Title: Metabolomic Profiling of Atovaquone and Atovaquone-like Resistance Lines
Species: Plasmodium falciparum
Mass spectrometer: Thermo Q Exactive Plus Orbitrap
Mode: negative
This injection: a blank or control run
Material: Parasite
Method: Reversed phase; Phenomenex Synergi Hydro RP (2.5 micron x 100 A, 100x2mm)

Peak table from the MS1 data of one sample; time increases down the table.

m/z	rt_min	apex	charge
159.139	14.48	8.9e4	-
322.187	14.48	7.8e4	-
334.224	14.48	5.6e4	-
159.389	14.48	5.2e4	-
318.229	14.49	2.9e5	-
517.269	14.49	2.2e5	1
417.181	14.49	2.0e5	1
249.112	14.49	1.7e5	-
159.121	14.49	1.4e5	-
333.192	14.49	1.3e5	-
335.208	14.49	8.9e4	-
159.143	14.49	7.6e4	-
359.227	14.49	7.5e4	-
263.150	14.49	7.3e4	-
123.120	14.49	7.1e4	-
362.218	14.49	6.1e4	-
257.120	14.49	6.0e4	-
159.080	14.49	5.9e4	-
197.076	14.49	5.6e4	-
179.035	14.49	5.4e4	-
242.025	14.49	5.3e4	-
599.272	14.49	5.2e4	-
523.286	14.50	2.4e5	1
423.198	14.50	1.9e5	1
535.242	14.50	1.5e5	1
223.116	14.50	9.3e4	-
466.233	14.50	8.2e4	-
345.123	14.50	7.9e4	-
258.139	14.50	7.9e4	-
153.278	14.50	6.9e4	-
335.065	14.50	6.7e4	-
324.112	14.50	6.6e4	-
213.111	14.50	6.4e4	-
259.135	14.51	2.9e5	-
221.120	14.51	2.2e5	-
204.109	14.51	2.0e5	-
317.197	14.51	1.9e5	1
402.250	14.51	1.4e5	-
255.090	14.51	1.3e5	-
386.255	14.51	9.9e4	-
